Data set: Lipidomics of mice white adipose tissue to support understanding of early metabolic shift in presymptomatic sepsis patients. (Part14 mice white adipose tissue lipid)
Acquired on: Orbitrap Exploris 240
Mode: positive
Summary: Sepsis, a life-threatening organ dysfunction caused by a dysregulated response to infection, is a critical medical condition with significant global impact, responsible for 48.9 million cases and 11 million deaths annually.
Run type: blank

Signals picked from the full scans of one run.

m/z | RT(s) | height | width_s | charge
716.519 | 287 | 5.9e4 | 7 | -
1040.632 | 287 | 4.8e4 | 26 | -
639.398 | 287 | 4.8e4 | 7 | -
632.479 | 288 | 5.9e4 | 9 | -
640.195 | 290 | 1.3e5 | 5 | -
641.196 | 290 | 8.4e4 | 5 | 1
875.318 | 290 | 7.8e4 | 29 | -
661.496 | 292 | 6.5e4 | 38 | -
582.371 | 297 | 6.4e4 | 5 | -
875.987 | 298 | 9.8e4 | 38 | -
537.313 | 299 | 7.9e4 | 5 | 1
675.759 | 301 | 6.6e4 | 33 | -
686.179 | 301 | 5.8e4 | 5 | 1
894.666 | 303 | 8.7e4 | 39 | 3
676.009 | 303 | 6.9e4 | 18 | -
895.335 | 306 | 8.9e4 | 35 | -
789.577 | 307 | 4.8e4 | 25 | -
675.509 | 309 | 5.1e4 | 9 | -
818.239 | 311 | 5.0e4 | 9 | -
895.669 | 311 | 5.9e4 | 29 | -
914.347 | 313 | 1.1e5 | 35 | -
926.250 | 313 | 6.3e4 | 6 | 1
915.016 | 315 | 5.1e4 | 26 | -
705.031 | 317 | 6.9e4 | 35 | -
914.682 | 317 | 9.0e4 | 33 | -
914.013 | 320 | 7.4e4 | 16 | -
736.204 | 321 | 5.7e4 | 18 | -
462.147 | 321 | 2.0e5 | 7 | 1
690.269 | 323 | 8.4e4 | 23 | 2
728.866 | 323 | 4.7e4 | 12 | -
690.020 | 323 | 5.6e4 | 27 | 2
623.168 | 326 | 8.4e4 | 5 | 1
934.029 | 327 | 7.7e4 | 38 | -
668.227 | 327 | 7.2e4 | 8 | 1
933.360 | 327 | 5.9e4 | 27 | -
447.346 | 329 | 5.9e4 | 95 | -
738.707 | 329 | 5.4e4 | 20 | -
745.877 | 329 | 4.8e4 | 25 | 3
738.540 | 330 | 6.5e4 | 14 | -
704.779 | 331 | 8.2e4 | 13 | 2
